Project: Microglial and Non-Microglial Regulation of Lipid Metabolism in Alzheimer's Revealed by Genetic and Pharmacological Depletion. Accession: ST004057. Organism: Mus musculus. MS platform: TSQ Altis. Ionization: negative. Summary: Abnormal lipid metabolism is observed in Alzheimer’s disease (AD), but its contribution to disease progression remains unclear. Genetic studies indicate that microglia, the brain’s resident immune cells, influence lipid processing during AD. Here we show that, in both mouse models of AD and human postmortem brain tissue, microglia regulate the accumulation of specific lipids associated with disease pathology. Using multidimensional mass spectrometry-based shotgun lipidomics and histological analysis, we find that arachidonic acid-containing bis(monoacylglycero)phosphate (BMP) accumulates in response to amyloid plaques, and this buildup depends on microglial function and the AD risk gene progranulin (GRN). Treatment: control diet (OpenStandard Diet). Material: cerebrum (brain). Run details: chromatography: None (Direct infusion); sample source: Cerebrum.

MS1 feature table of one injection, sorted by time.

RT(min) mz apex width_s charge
0.77 900.8 2.0e4 7 -
0.77 738.7 1.9e4 9 -
0.77 931.0 1.8e4 6 -
0.77 853.1 1.8e4 14 -
0.77 962.3 1.7e4 11 -
0.77 526.9 1.7e4 13 -
0.77 800.1 1.4e4 6 -
0.77 727.0 1.2e4 6 -
0.77 991.0 1.0e4 8 -
0.77 587.7 9.1e3 7 -
0.79 845.7 2.6e4 3 -
0.79 775.2 2.4e4 11 1
0.79 997.0 2.4e4 9 -
0.79 926.3 1.8e4 11 -
0.79 572.3 1.6e4 8 -
0.79 895.2 1.6e4 8 -
0.79 575.8 1.5e4 5 -
0.79 850.4 1.4e4 8 -
0.79 625.1 1.4e4 11 -
0.79 816.2 1.3e4 5 -
0.79 592.1 1.3e4 5 -
0.79 628.1 1.2e4 13 -
0.79 564.9 1.2e4 10 -
0.80 890.4 2.3e4 11 -
0.80 904.9 2.2e4 8 -
0.80 700.3 2.1e4 5 -
0.80 924.4 2.1e4 15 -
0.80 825.2 2.0e4 10 -
0.80 988.7 1.5e4 8 -
0.80 980.0 1.5e4 10 -
0.80 552.1 1.5e4 8 1
0.80 698.0 1.3e4 10 -
0.80 707.7 1.3e4 11 -
0.80 654.2 1.2e4 12 -
0.80 948.1 1.1e4 9 -
0.80 518.1 1.0e4 10 -
0.82 990.3 2.3e4 10 -
0.82 763.8 2.2e4 7 -
0.82 756.1 1.9e4 8 -
0.82 797.3 1.7e4 8 -
0.82 661.1 1.7e4 7 -
0.82 696.3 1.7e4 5 -
0.82 734.0 1.2e4 8 -
0.82 578.2 1.2e4 17 -
0.82 596.5 1.1e4 14 -
0.84 958.4 2.2e4 5 -
0.84 918.0 2.1e4 10 -
0.84 701.3 2.1e4 5 -
0.84 762.4 2.0e4 12 -
0.84 858.1 2.0e4 7 -
0.84 966.4 1.5e4 7 -
0.84 870.5 1.4e4 15 -
0.84 995.9 1.2e4 4 -
0.84 895.8 1.1e4 13 -
0.84 570.0 9.7e3 7 -
0.85 884.7 3.1e4 14 -
0.85 771.7 2.4e4 9 -
0.85 906.8 2.0e4 6 -
0.85 755.0 1.8e4 11 -
0.85 851.8 1.7e4 32 -
0.85 657.1 1.7e4 9 -
0.85 828.2 1.4e4 7 -
0.85 736.6 1.4e4 12 -
0.87 912.6 3.0e4 8 -
0.87 935.4 2.3e4 9 -
0.87 910.2 2.2e4 7 -
0.87 728.9 2.0e4 5 -
0.87 694.3 1.9e4 7 -
0.87 652.4 1.8e4 5 -
0.87 793.8 1.6e4 9 -
0.87 915.9 1.5e4 5 -
0.89 861.4 3.6e4 8 -
0.89 991.4 2.9e4 9 -
0.89 583.1 2.6e4 8 -
0.89 523.1 2.4e4 5 -
0.89 986.1 2.3e4 9 -
0.90 923.5 3.0e4 5 -
0.90 515.2 2.7e4 9 -
0.90 963.0 2.2e4 6 -
0.90 993.4 2.1e4 15 -
0.92 727.5 8.3e4 3 -
0.92 867.5 4.8e4 5 -
0.92 603.3 3.4e4 6 -
0.92 618.2 3.2e4 4 -
0.92 957.9 2.4e4 7 -
0.94 936.4 3.9e4 6 -
0.94 843.4 3.4e4 6 -
0.94 695.6 2.6e4 4 -
0.94 512.2 2.2e4 8 -
0.95 721.6 5.4e4 6 -
